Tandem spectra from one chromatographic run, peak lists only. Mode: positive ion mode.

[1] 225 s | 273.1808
83.0494 [3%]; 83.0857 [38%]; 87.0442 [2%]; 93.0701 [3%]; 95.0492 [2%]; 97.0648 [2%]; 100.1122 [6%]; 109.0650 [5%]; 111.0441 [4%]; 121.0648 [2%]; 125.0600 [7%]; 128.1071 [100%]; 135.0806 [2%]; 136.0754 [3%]; 139.0755 [3%]; 145.1336 [10%]; 149.0962 [2%]; 151.0756 [2%]; 167.0705 [2%]; 209.0813 [2%]; 210.1487 [3%]; 214.1095 [2%]; 227.1755 [14%]; 237.1600 [2%]; 238.1445 [2%]; 245.1866 [2%]; 255.1705 [72%]; 256.1547 [2%]

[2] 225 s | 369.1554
157.1015 [45%]; 173.0962 [54%]; 199.1109 [44%]; 201.0913 [52%]; 203.1067 [44%]; 215.1061 [48%]; 217.0858 [44%]; 227.1056 [54%]; 231.1017 [56%]; 241.1229 [55%]; 245.1170 [44%]; 259.0954 [70%]; 259.1314 [42%]; 273.1131 [43%]; 287.0920 [51%]; 287.1279 [77%]; 305.1028 [90%]; 305.1393 [77%]; 315.1233 [66%]; 323.1118 [48%]; 333.0966 [64%]; 333.1357 [100%]; 334.1317 [60%]; 337.1386 [43%]; 351.1045 [78%]; 351.1494 [84%]; 352.1411 [92%]; 369.1526 [92%]

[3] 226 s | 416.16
103.0391 [60%]; 215.1059 [17%]; 229.1227 [16%]; 231.1013 [16%]; 243.1017 [21%]; 257.1171 [16%]; 261.1125 [18%]; 271.0973 [21%]; 275.0918 [21%]; 289.1072 [31%]; 291.1225 [16%]; 299.1275 [24%]; 303.1228 [18%]; 307.1177 [20%]; 317.1020 [33%]; 317.1387 [39%]; 318.2789 [19%]; 321.0967 [21%]; 335.1123 [64%]; 335.1494 [31%]; 345.0970 [22%]; 345.1339 [27%]; 353.1233 [40%]; 363.1069 [60%]; 363.1448 [52%]; 381.1176 [100%]; 381.1562 [40%]; 399.1238 [34%]

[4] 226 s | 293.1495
124.0759 [8%]; 145.1012 [5%]; 150.0553 [3%]; 152.0707 [6%]; 159.0805 [4%]; 159.1167 [5%]; 173.0957 [4%]; 174.0913 [7%]; 176.1072 [7%]; 187.1118 [5%]; 192.1023 [7%]; 201.1271 [4%]; 202.1225 [21%]; 204.1386 [25%]; 206.1027 [6%]; 229.1201 [5%]; 230.1180 [8%]; 232.1336 [4%]; 247.1433 [13%]; 248.1282 [69%]; 249.1597 [7%]; 257.1154 [4%]; 258.1135 [5%]; 261.1236 [12%]; 275.1025 [4%]; 275.1384 [25%]; 276.1226 [27%]; 293.1499 [100%]

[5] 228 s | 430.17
191.0703 [18%]; 208.0965 [23%]; 215.1077 [21%]; 243.1020 [20%]; 257.1175 [27%]; 261.1128 [18%]; 271.0966 [22%]; 285.1123 [30%]; 287.1271 [21%]; 289.1074 [26%]; 303.1223 [39%]; 313.1065 [27%]; 313.1431 [21%]; 317.1025 [23%]; 321.1335 [18%]; 331.1178 [58%]; 335.1125 [28%]; 349.1281 [69%]; 359.1126 [44%]; 359.1501 [22%]; 367.1402 [40%]; 369.1837 [24%]; 377.1232 [88%]; 377.1613 [25%]; 386.2100 [19%]; 395.1324 [100%]; 395.1719 [20%]; 413.1456 [37%]

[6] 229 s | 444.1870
227.1067 [22%]; 229.1212 [22%]; 243.1016 [24%]; 257.1172 [23%]; 273.1129 [23%]; 285.1125 [28%]; 299.1275 [35%]; 303.1234 [28%]; 317.1023 [31%]; 317.1391 [36%]; 327.1223 [35%]; 331.1180 [28%]; 335.1123 [26%]; 345.0966 [27%]; 345.1337 [72%]; 349.1297 [31%]; 363.1071 [54%]; 363.1450 [62%]; 373.1285 [53%]; 381.1118 [40%]; 381.1613 [34%]; 391.0999 [42%]; 391.1397 [91%]; 409.1099 [47%]; 409.1563 [100%]; 427.1104 [25%]; 427.1622 [26%]; 444.1810 [29%]

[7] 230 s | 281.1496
96.0809 [4%]; 119.0858 [3%]; 122.0602 [8%]; 124.0758 [13%]; 125.0598 [4%]; 145.1013 [4%]; 147.0801 [3%]; 161.0962 [4%]; 173.0966 [3%]; 175.0754 [5%]; 189.0906 [4%]; 190.1229 [8%]; 192.1386 [4%]; 203.1057 [4%]; 208.1334 [11%]; 217.1207 [4%]; 218.1181 [9%]; 220.1339 [4%]; 235.0974 [4%]; 235.1472 [5%]; 236.1284 [13%]; 245.1162 [4%]; 249.1243 [8%]; 253.1548 [11%]; 263.1382 [14%]; 263.1756 [4%]; 264.1229 [13%]; 281.1496 [100%]

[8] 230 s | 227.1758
83.0857 [4%]; 100.1122 [100%]; 135.0803 [2%]; 149.0598 [2%]; 163.0755 [2%]; 167.0704 [3%]; 181.0861 [3%]; 209.1651 [33%]; 227.1756 [45%]

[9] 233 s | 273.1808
96.0808 [5%]; 111.0442 [9%]; 114.0914 [100%]; 115.0754 [5%]; 128.0706 [3%]; 129.0547 [4%]; 131.1180 [5%]; 143.0704 [3%]; 161.0810 [3%]; 206.1177 [5%]; 224.1284 [7%]; 241.1548 [22%]; 273.1813 [11%]

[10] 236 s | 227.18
83.0857 [5%]; 93.0700 [2%]; 100.1122 [100%]; 110.0601 [2%]; 117.1388 [2%]; 121.0648 [3%]; 135.0917 [3%]; 141.1149 [5%]; 153.1025 [3%]; 167.0704 [5%]; 181.0863 [2%]; 182.1539 [3%]; 191.1065 [2%]; 199.1806 [3%]; 209.1650 [31%]; 213.1781 [6%]

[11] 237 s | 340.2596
83.0858 [3%]; 96.0809 [2%]; 100.1121 [34%]; 114.0914 [8%]; 117.1387 [2%]; 126.0915 [4%]; 195.1857 [2%]; 196.1697 [14%]; 209.1649 [8%]; 210.1491 [4%]; 213.1963 [34%]; 223.1444 [4%]; 226.1917 [8%]; 305.1022 [1%]; 322.1302 [3%]; 322.1680 [2%]; 322.2490 [72%]; 323.1524 [2%]; 340.2595 [100%]

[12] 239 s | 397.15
171.1166 [36%]; 173.0961 [39%]; 187.1121 [34%]; 189.0911 [36%]; 199.1117 [43%]; 201.0912 [34%]; 203.1065 [37%]; 227.1073 [41%]; 229.1219 [35%]; 241.1228 [39%]; 245.1177 [34%]; 255.1023 [36%]; 269.1191 [37%]; 273.1125 [44%]; 287.1275 [57%]; 297.1115 [32%]; 315.1228 [71%]; 319.1195 [34%]; 333.1344 [71%]; 334.1311 [31%]; 343.1164 [37%]; 351.1466 [41%]; 361.1307 [81%]; 362.1263 [45%]; 365.1317 [32%]; 379.1419 [94%]; 380.1325 [58%]; 397.1523 [100%]

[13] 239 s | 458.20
285.1124 [38%]; 289.1071 [26%]; 299.0918 [25%]; 299.1277 [31%]; 313.1063 [30%]; 313.1428 [36%]; 317.1022 [36%]; 317.1392 [29%]; 331.1172 [38%]; 331.1546 [27%]; 341.1392 [37%]; 345.1017 [26%]; 345.1290 [25%]; 349.1282 [34%]; 359.1125 [65%]; 359.1499 [48%]; 363.1078 [40%]; 377.1232 [79%]; 377.1617 [37%]; 387.0981 [28%]; 387.1474 [46%]; 395.1319 [62%]; 405.1096 [87%]; 405.1653 [63%]; 423.1197 [100%]; 423.1700 [46%]; 441.1331 [47%]; 447.3467 [37%]

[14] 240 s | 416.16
229.0869 [19%]; 229.1219 [22%]; 243.1011 [20%]; 245.1169 [19%]; 257.1176 [26%]; 261.1120 [19%]; 271.0995 [22%]; 271.1298 [22%]; 273.1125 [21%]; 275.0918 [26%]; 289.1072 [27%]; 299.1278 [29%]; 303.1231 [19%]; 307.1177 [30%]; 317.1019 [45%]; 317.1385 [45%]; 318.2784 [36%]; 321.0968 [21%]; 335.1122 [72%]; 335.1495 [38%]; 345.0963 [24%]; 345.1338 [35%]; 353.1234 [52%]; 363.1069 [60%]; 363.1449 [63%]; 381.1175 [100%]; 381.1562 [60%]; 399.1218 [38%]

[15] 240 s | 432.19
217.0856 [26%]; 219.1004 [21%]; 231.1018 [21%]; 273.1128 [36%]; 277.1075 [26%]; 287.1277 [31%]; 291.1227 [31%]; 301.1071 [22%]; 305.1019 [35%]; 305.1373 [25%]; 315.1223 [45%]; 319.1177 [38%]; 323.1122 [27%]; 333.0964 [36%]; 333.1333 [67%]; 337.0908 [29%]; 337.1285 [37%]; 351.1073 [67%]; 351.1444 [71%]; 361.1289 [60%]; 365.1231 [25%]; 369.1147 [38%]; 369.1614 [27%]; 379.1007 [35%]; 379.1406 [100%]; 397.1110 [53%]; 397.1553 [82%]; 432.1918 [73%]

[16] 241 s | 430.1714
201.0914 [15%]; 243.1019 [17%]; 245.1171 [15%]; 257.1176 [17%]; 261.1127 [17%]; 275.1261 [16%]; 285.1120 [31%]; 287.1276 [16%]; 289.1075 [20%]; 299.0909 [16%]; 303.1224 [34%]; 313.1066 [22%]; 313.1438 [17%]; 317.1017 [24%]; 321.1337 [19%]; 331.1175 [52%]; 331.1544 [22%]; 335.1129 [27%]; 349.0919 [16%]; 349.1285 [69%]; 353.1224 [15%]; 359.1119 [29%]; 359.1501 [27%]; 367.1392 [36%]; 377.1228 [66%]; 377.1609 [33%]; 395.1325 [100%]; 413.1421 [35%]

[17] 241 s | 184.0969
96.0807 [2%]; 110.0602 [11%]; 122.0966 [3%]; 124.0758 [100%]; 138.0914 [24%]; 152.0707 [3%]; 166.0863 [25%]; 166.1228 [8%]; 184.0971 [56%]

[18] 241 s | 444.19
243.1008 [22%]; 257.1180 [24%]; 273.1125 [24%]; 285.1122 [30%]; 299.1277 [32%]; 303.1226 [28%]; 313.1071 [21%]; 317.1021 [25%]; 317.1385 [35%]; 327.1228 [36%]; 331.1178 [26%]; 335.1128 [22%]; 345.0968 [23%]; 345.1336 [68%]; 349.1294 [32%]; 363.1064 [47%]; 363.1449 [69%]; 373.1283 [49%]; 377.1244 [23%]; 381.1105 [31%]; 381.1611 [37%]; 391.0999 [44%]; 391.1393 [97%]; 409.1096 [42%]; 409.1550 [100%]; 427.1192 [23%]; 427.1706 [31%]; 444.1931 [37%]

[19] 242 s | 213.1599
86.0965 [10%]; 100.0757 [11%]; 111.0441 [14%]; 112.0757 [7%]; 128.0706 [19%]; 140.0706 [7%]; 168.1384 [76%]; 178.1227 [3%]; 196.1333 [100%]; 213.1601 [4%]

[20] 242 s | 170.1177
79.0545 [40%]; 81.0701 [13%]; 82.0653 [3%]; 83.0493 [3%]; 83.0857 [56%]; 84.0809 [2%]; 86.0602 [14%]; 91.0542 [3%]; 93.0700 [18%]; 97.1012 [100%]; 100.0757 [6%]; 100.1121 [12%]; 107.0856 [92%]; 109.1012 [10%]; 111.0804 [5%]; 117.0699 [5%]; 124.1122 [49%]; 125.0961 [91%]; 135.0804 [42%]; 142.1227 [31%]; 152.0165 [4%]; 152.1070 [10%]; 153.0911 [18%]; 170.1176 [67%]

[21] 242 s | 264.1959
79.0543 [1%]; 81.0699 [1%]; 93.0700 [1%]; 98.0965 [7%]; 105.0699 [1%]; 107.0856 [4%]; 119.0858 [1%]; 121.1013 [19%]; 123.1169 [3%]; 124.1122 [10%]; 125.0965 [1%]; 136.1121 [1%]; 149.0963 [6%]; 165.1512 [1%]; 167.1068 [5%]; 190.0863 [1%]; 204.1024 [1%]; 218.0823 [1%]; 218.1154 [1%]; 220.2062 [3%]; 228.1029 [1%]; 232.0605 [1%]; 232.1450 [10%]; 246.0753 [1%]; 246.1116 [2%]; 246.1497 [1%]; 246.1856 [2%]; 264.1959 [100%]

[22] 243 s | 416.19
215.1072 [21%]; 222.1128 [22%]; 229.1223 [22%]; 243.1023 [21%]; 247.0962 [22%]; 261.1109 [30%]; 271.0974 [24%]; 271.1310 [23%]; 273.1113 [21%]; 275.0927 [21%]; 275.1264 [23%]; 289.1056 [40%]; 299.1265 [25%]; 303.1212 [24%]; 307.1159 [31%]; 317.1003 [44%]; 317.1372 [49%]; 321.0958 [24%]; 335.1106 [74%]; 335.1478 [52%]; 345.0950 [27%]; 345.1322 [46%]; 353.1211 [48%]; 363.1055 [70%]; 363.1436 [65%]; 381.1157 [100%]; 381.1546 [51%]; 399.1222 [50%]

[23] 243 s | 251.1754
101.0598 [5%]; 163.1241 [2%]; 164.1308 [2%]; 205.0855 [2%]; 205.1702 [13%]; 206.1177 [2%]; 233.1652 [57%]; 234.1128 [3%]; 251.1756 [100%]

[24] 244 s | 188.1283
79.0545 [6%]; 81.0702 [3%]; 83.0857 [10%]; 86.0602 [3%]; 93.0699 [5%]; 97.1012 [24%]; 100.1121 [2%]; 107.0856 [30%]; 109.1014 [3%]; 114.0913 [2%]; 124.1122 [12%]; 125.0962 [37%]; 135.0805 [25%]; 142.1228 [19%]; 152.1069 [8%]; 153.0912 [19%]; 160.0755 [2%]; 170.1177 [100%]; 171.1017 [4%]

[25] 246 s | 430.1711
212.1185 [27%]; 229.1224 [25%]; 243.1017 [27%]; 245.1172 [20%]; 257.1173 [26%]; 261.1122 [20%]; 271.0964 [27%]; 285.1122 [29%]; 287.1277 [22%]; 289.1069 [26%]; 303.1222 [47%]; 313.1064 [20%]; 313.1432 [25%]; 317.1019 [22%]; 321.1333 [29%]; 331.1174 [72%]; 331.1543 [28%]; 335.1126 [31%]; 349.1284 [88%]; 349.1658 [23%]; 359.1123 [37%]; 359.1494 [30%]; 367.1390 [45%]; 377.1229 [97%]; 377.1610 [39%]; 395.1313 [100%]; 395.1717 [26%]; 413.1436 [42%]

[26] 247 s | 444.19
201.0911 [20%]; 203.1063 [18%]; 212.1186 [28%]; 215.1071 [20%]; 229.1219 [20%]; 257.1165 [25%]; 271.1320 [19%]; 285.1122 [26%]; 299.1277 [29%]; 303.1222 [26%]; 317.1019 [22%]; 317.1384 [38%]; 321.1342 [20%]; 327.1231 [35%]; 331.1179 [29%]; 335.1120 [20%]; 345.1336 [82%]; 349.1286 [27%]; 363.1064 [33%]; 363.1446 [65%]; 373.1280 [51%]; 381.1125 [29%]; 381.1595 [26%]; 391.0992 [24%]; 391.1397 [79%]; 409.1091 [28%]; 409.1537 [100%]; 427.1664 [29%]

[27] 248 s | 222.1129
134.0599 [2%]; 136.1119 [2%]; 148.0392 [1%]; 148.0757 [3%]; 148.1120 [4%]; 149.0964 [2%]; 176.1069 [7%]; 177.0911 [7%]; 177.1100 [2%]; 178.1228 [5%]; 194.1176 [67%]; 204.0662 [1%]; 204.1021 [7%]; 204.1385 [7%]; 205.0860 [7%]; 222.1128 [100%]

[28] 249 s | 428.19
227.1074 [27%]; 229.1225 [24%]; 255.1003 [26%]; 257.1177 [27%]; 269.1172 [23%]; 273.1125 [23%]; 283.1331 [35%]; 287.1280 [27%]; 301.1072 [38%]; 301.1434 [33%]; 311.1279 [28%]; 315.1224 [31%]; 319.1177 [27%]; 329.1013 [44%]; 329.1386 [68%]; 333.1006 [23%]; 347.1123 [76%]; 347.1497 [75%]; 357.1336 [55%]; 365.1210 [55%]; 365.1641 [26%]; 375.1062 [50%]; 375.1447 [98%]; 393.1168 [86%]; 393.1557 [100%]; 411.1282 [46%]; 411.1767 [41%]; 428.1929 [33%]

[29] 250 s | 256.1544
79.0546 [5%]; 96.0808 [64%]; 97.0650 [9%]; 105.0699 [6%]; 107.0855 [6%]; 111.0442 [8%]; 114.0914 [100%]; 129.0911 [32%]; 133.1014 [5%]; 175.1120 [6%]; 178.1224 [20%]; 180.1384 [7%]; 182.0809 [11%]; 193.0857 [8%]; 193.1222 [7%]; 196.0968 [17%]; 203.1070 [5%]; 206.1177 [46%]; 210.1128 [17%]; 213.0235 [14%]; 221.1178 [10%]; 224.0927 [10%]; 224.1279 [43%]; 228.1597 [35%]; 238.1078 [14%]; 238.1421 [9%]; 239.1266 [10%]; 256.1541 [15%]

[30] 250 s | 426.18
229.1220 [21%]; 239.1071 [18%]; 253.1238 [16%]; 255.1391 [20%]; 281.1174 [23%]; 283.1322 [17%]; 285.1119 [22%]; 299.1277 [30%]; 303.1245 [15%]; 317.1033 [16%]; 317.1390 [23%]; 327.1224 [44%]; 327.1596 [21%]; 331.1185 [25%]; 345.1335 [64%]; 345.1707 [17%]; 349.1282 [18%]; 355.1176 [29%]; 363.1450 [51%]; 373.1284 [72%]; 373.1665 [28%]; 390.1605 [16%]; 391.1001 [20%]; 391.1391 [100%]; 391.1777 [20%]; 408.1272 [16%]; 408.1715 [26%]; 409.1514 [67%]

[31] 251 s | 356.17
126.1027 [20%]; 170.1291 [36%]; 173.0956 [17%]; 189.0912 [17%]; 203.1071 [19%]; 215.1069 [19%]; 228.1708 [33%]; 229.1222 [26%]; 233.1175 [16%]; 247.0973 [17%]; 247.1319 [21%]; 257.1172 [36%]; 261.1122 [19%]; 275.0921 [23%]; 275.1280 [63%]; 285.1121 [18%]; 293.1026 [28%]; 293.1386 [40%]; 303.1227 [63%]; 303.1587 [27%]; 320.1157 [18%]; 321.0969 [41%]; 321.1337 [100%]; 321.1704 [22%]; 338.1246 [28%]; 338.1610 [29%]; 339.1076 [34%]; 339.1452 [82%]

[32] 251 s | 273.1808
96.0807 [52%]; 97.0648 [6%]; 100.0756 [11%]; 100.1119 [3%]; 111.0440 [10%]; 114.0913 [100%]; 128.0706 [19%]; 129.0909 [43%]; 146.1174 [14%]; 178.1225 [16%]; 180.1382 [8%]; 206.1176 [50%]; 213.1592 [3%]; 224.1282 [85%]; 228.1594 [38%]; 241.1266 [3%]; 241.1555 [4%]; 242.1382 [3%]; 256.1542 [97%]; 273.1798 [10%]

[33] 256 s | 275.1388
94.0652 [5%]; 105.0698 [3%]; 119.0855 [3%]; 122.0601 [27%]; 131.0853 [2%]; 133.1012 [6%]; 136.0758 [8%]; 137.0600 [3%]; 145.1008 [4%]; 147.1168 [4%]; 154.0860 [3%]; 157.1012 [3%]; 159.1169 [10%]; 161.0960 [12%]; 173.0962 [3%]; 174.1281 [3%]; 176.1435 [3%]; 187.1117 [9%]; 188.1070 [14%]; 190.1226 [9%]; 202.1227 [8%]; 204.1385 [23%]; 229.0836 [3%]; 230.1176 [46%]; 232.1333 [13%]; 257.1274 [3%]; 258.1117 [3%]; 275.1390 [100%]

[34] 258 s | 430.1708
215.1069 [22%]; 229.1213 [20%]; 243.1014 [24%]; 257.1169 [21%]; 261.1121 [20%]; 271.0968 [22%]; 285.1117 [27%]; 287.1278 [19%]; 289.1066 [31%]; 303.1222 [42%]; 313.1063 [23%]; 313.1432 [21%]; 317.1016 [27%]; 321.1330 [26%]; 331.1172 [50%]; 331.1538 [38%]; 335.1124 [28%]; 349.1282 [76%]; 349.1652 [25%]; 353.1239 [24%]; 359.1118 [30%]; 359.1495 [31%]; 367.1387 [42%]; 377.1225 [77%]; 377.1608 [42%]; 395.1333 [100%]; 395.1716 [30%]; 413.1409 [38%]

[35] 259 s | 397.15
147.0806 [41%]; 159.0805 [40%]; 161.0968 [40%]; 173.0961 [39%]; 185.0963 [40%]; 215.1068 [50%]; 217.0859 [40%]; 227.1073 [46%]; 229.1217 [44%]; 231.1010 [42%]; 241.1226 [45%]; 243.1378 [42%]; 245.1167 [40%]; 255.1004 [43%]; 269.1172 [52%]; 273.1122 [50%]; 287.1279 [69%]; 301.1074 [42%]; 315.1226 [94%]; 315.1592 [45%]; 333.1340 [93%]; 343.1179 [40%]; 343.1525 [39%]; 351.1448 [45%]; 361.1270 [93%]; 362.1269 [61%]; 379.1370 [100%]; 380.1333 [68%]

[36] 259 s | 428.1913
215.1069 [20%]; 227.1067 [22%]; 257.1172 [23%]; 269.1171 [25%]; 273.1122 [25%]; 283.1325 [20%]; 287.1273 [28%]; 301.1071 [31%]; 301.1432 [38%]; 311.1270 [26%]; 315.1222 [23%]; 319.1171 [31%]; 329.1011 [30%]; 329.1383 [52%]; 333.1334 [25%]; 347.1121 [56%]; 347.1494 [68%]; 351.1447 [21%]; 357.1329 [40%]; 365.1227 [45%]; 365.1607 [30%]; 375.1060 [40%]; 375.1442 [80%]; 393.1165 [80%]; 393.1554 [100%]; 411.1268 [36%]; 411.1742 [43%]; 428.1974 [26%]

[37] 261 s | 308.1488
188.1066 [2%]; 202.1223 [4%]; 230.1175 [27%]; 234.1127 [3%]; 248.1282 [2%]; 258.1125 [7%]; 262.1437 [12%]; 276.1227 [13%]; 277.1536 [3%]; 290.1384 [100%]; 308.1488 [74%]

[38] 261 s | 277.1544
83.0492 [2%]; 105.0699 [2%]; 109.0649 [3%]; 119.0855 [3%]; 121.0648 [3%]; 124.0754 [2%]; 130.0861 [2%]; 133.1011 [3%]; 135.0803 [2%]; 136.0757 [2%]; 145.1007 [2%]; 147.1167 [8%]; 148.0756 [4%]; 150.0914 [2%]; 161.0960 [4%]; 161.1324 [7%]; 162.0912 [3%]; 162.1274 [4%]; 176.1433 [7%]; 187.1115 [4%]; 189.0905 [2%]; 189.1274 [7%]; 190.1225 [25%]; 204.1383 [23%]; 232.1332 [95%]; 245.1282 [2%]; 259.1466 [3%]; 277.1544 [100%]

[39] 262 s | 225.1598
98.0964 [100%]; 100.0756 [10%]; 111.0440 [6%]; 128.0705 [13%]; 180.1382 [22%]; 193.0130 [2%]; 208.1332 [38%]; 225.1606 [7%]

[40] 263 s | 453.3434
96.0808 [12%]; 113.1073 [7%]; 114.0914 [31%]; 208.1808 [2%]; 209.1649 [38%]; 226.1916 [11%]; 227.1755 [5%]; 228.1595 [10%]; 321.2646 [2%]; 322.2488 [36%]; 339.2755 [4%]; 340.2596 [6%]; 435.3331 [71%]; 453.3436 [100%]

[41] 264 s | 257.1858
81.0701 [6%]; 98.0965 [100%]; 100.0757 [6%]; 111.0441 [5%]; 128.0706 [9%]; 130.1227 [2%]; 180.1383 [5%]; 208.1333 [20%]; 212.1646 [11%]; 222.1489 [5%]; 225.1598 [5%]; 240.1594 [15%]

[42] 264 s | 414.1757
227.1073 [16%]; 229.1225 [14%]; 243.1381 [17%]; 245.1165 [18%]; 255.1020 [15%]; 269.1172 [18%]; 273.1122 [22%]; 287.1276 [27%]; 291.1223 [17%]; 301.1067 [22%]; 305.1380 [19%]; 315.1224 [45%]; 315.1587 [19%]; 317.1379 [15%]; 319.1175 [26%]; 333.0959 [14%]; 333.1332 [60%]; 333.1692 [15%]; 343.1174 [22%]; 343.1545 [16%]; 351.1443 [39%]; 361.1280 [61%]; 361.1656 [29%]; 379.1001 [18%]; 379.1389 [100%]; 379.1772 [20%]; 397.1506 [46%]; 414.1703 [15%]

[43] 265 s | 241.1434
81.0700 [5%]; 85.0285 [18%]; 91.0543 [4%]; 93.0700 [4%]; 95.0855 [4%]; 101.0234 [91%]; 107.0855 [13%]; 109.0648 [11%]; 121.0648 [10%]; 121.1012 [14%]; 123.0805 [7%]; 123.1168 [38%]; 125.0961 [8%]; 131.0855 [4%]; 135.0803 [4%]; 139.1117 [7%]; 147.0802 [3%]; 149.0598 [4%]; 149.0963 [5%]; 163.0755 [3%]; 165.0911 [21%]; 167.0703 [8%]; 167.1066 [4%]; 181.1211 [3%]; 205.1223 [6%]; 223.0970 [3%]; 223.1330 [100%]; 241.1434 [44%]

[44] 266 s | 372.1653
169.1008 [13%]; 187.1120 [12%]; 189.0908 [12%]; 203.1068 [17%]; 217.1222 [17%]; 227.1073 [13%]; 229.1223 [19%]; 231.1016 [18%]; 245.1172 [22%]; 247.1331 [16%]; 249.1116 [14%]; 259.0963 [12%]; 263.1279 [21%]; 273.1122 [33%]; 273.1480 [12%]; 277.1069 [18%]; 291.1226 [49%]; 291.1583 [16%]; 295.1175 [15%]; 301.1068 [19%]; 301.1431 [17%]; 309.0968 [12%]; 309.1331 [44%]; 319.1173 [56%]; 319.1543 [30%]; 337.1281 [100%]; 337.1649 [32%]; 355.1388 [55%]

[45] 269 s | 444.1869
215.1070 [16%]; 257.1182 [17%]; 271.1331 [20%]; 285.1118 [21%]; 289.1068 [16%]; 289.1433 [17%]; 299.1275 [25%]; 303.1225 [27%]; 313.1070 [20%]; 317.1387 [30%]; 327.1220 [22%]; 331.1176 [24%]; 335.1486 [15%]; 345.1334 [52%]; 345.1702 [18%]; 349.1282 [25%]; 363.1062 [20%]; 363.1440 [58%]; 367.1394 [15%]; 373.1278 [38%]; 373.1664 [16%]; 377.1214 [17%]; 381.1580 [28%]; 391.1381 [83%]; 395.1349 [18%]; 409.1146 [16%]; 409.1508 [100%]; 427.1633 [29%]

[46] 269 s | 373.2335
83.0856 [3%]; 100.0757 [3%]; 100.1121 [15%]; 111.0440 [7%]; 112.0757 [2%]; 128.0706 [13%]; 140.0706 [6%]; 147.1168 [2%]; 182.1540 [30%]; 192.1381 [2%]; 209.1647 [2%]; 210.1489 [100%]; 227.1755 [7%]; 228.1595 [26%]; 245.1860 [5%]; 337.2121 [37%]; 355.2230 [26%]; 373.2303 [7%]

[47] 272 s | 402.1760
215.1072 [22%]; 219.1014 [23%]; 233.1172 [20%]; 243.1017 [22%]; 257.1171 [24%]; 261.1123 [31%]; 271.0957 [21%]; 275.1278 [38%]; 289.1071 [37%]; 293.1381 [24%]; 303.1223 [54%]; 303.1588 [23%]; 307.1174 [33%]; 321.0965 [23%]; 321.1332 [72%]; 325.1285 [24%]; 331.1171 [40%]; 331.1540 [24%]; 335.1125 [21%]; 339.1064 [21%]; 339.1441 [52%]; 349.1280 [81%]; 349.1651 [31%]; 353.1237 [19%]; 367.1009 [20%]; 367.1387 [100%]; 367.1762 [22%]; 385.1495 [42%]

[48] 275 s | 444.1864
96.0809 [22%]; 189.0910 [16%]; 257.1168 [27%]; 271.0990 [17%]; 271.1304 [19%]; 285.1123 [31%]; 299.1277 [30%]; 303.1226 [35%]; 313.1065 [20%]; 317.1386 [39%]; 327.1224 [30%]; 331.1175 [33%]; 335.1150 [18%]; 335.1463 [20%]; 345.1334 [52%]; 349.1284 [35%]; 359.1123 [18%]; 363.1062 [19%]; 363.1439 [64%]; 367.1412 [20%]; 373.1262 [39%]; 373.1692 [16%]; 377.1220 [18%]; 381.1584 [31%]; 391.1369 [84%]; 391.1758 [16%]; 409.1508 [100%]; 427.1614 [20%]

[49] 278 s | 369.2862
135.0803 [41%]; 173.0962 [41%]; 177.0909 [48%]; 187.1115 [41%]; 189.0906 [49%]; 199.1120 [55%]; 203.1065 [40%]; 205.0859 [43%]; 217.1218 [49%]; 227.1069 [50%]; 231.1012 [43%]; 241.1218 [54%]; 243.1382 [43%]; 245.1177 [66%]; 259.1322 [84%]; 273.1132 [54%]; 277.1082 [44%]; 287.1277 [87%]; 291.1237 [43%]; 305.1386 [89%]; 315.1224 [46%]; 319.1283 [77%]; 323.1503 [42%]; 333.1334 [91%]; 334.1332 [42%]; 351.1466 [100%]; 352.1425 [67%]; 369.2878 [98%]

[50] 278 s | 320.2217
81.0699 [2%]; 91.0544 [1%]; 93.0698 [2%]; 95.0854 [2%]; 96.0806 [2%]; 105.0698 [2%]; 107.0855 [2%]; 110.0966 [4%]; 119.0854 [2%]; 123.0804 [2%]; 131.0854 [1%]; 133.1010 [2%]; 135.0799 [1%]; 136.1116 [2%]; 145.1010 [2%]; 160.0620 [1%]; 207.1027 [2%]; 242.1906 [3%]; 260.2008 [10%]; 261.1226 [4%]; 274.1108 [1%]; 274.1455 [2%]; 278.2113 [10%]; 302.1037 [2%]; 302.1398 [4%]; 302.1766 [1%]; 302.2104 [4%]; 320.2217 [100%]

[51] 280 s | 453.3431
83.0856 [2%]; 100.0757 [1%]; 100.1121 [28%]; 110.0601 [1%]; 111.0440 [2%]; 127.0867 [2%]; 128.0706 [3%]; 139.0866 [3%]; 140.0706 [2%]; 147.1166 [1%]; 182.1540 [9%]; 192.1381 [1%]; 209.1649 [30%]; 210.1488 [26%]; 226.1915 [10%]; 227.1754 [2%]; 228.1594 [2%]; 308.2693 [1%]; 326.2798 [5%]; 335.2445 [1%]; 336.2278 [10%]; 343.3068 [1%]; 417.3227 [2%]; 435.3330 [34%]; 453.3436 [100%]

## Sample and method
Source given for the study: environmental samples
Instrument: Q Exactive
Sample: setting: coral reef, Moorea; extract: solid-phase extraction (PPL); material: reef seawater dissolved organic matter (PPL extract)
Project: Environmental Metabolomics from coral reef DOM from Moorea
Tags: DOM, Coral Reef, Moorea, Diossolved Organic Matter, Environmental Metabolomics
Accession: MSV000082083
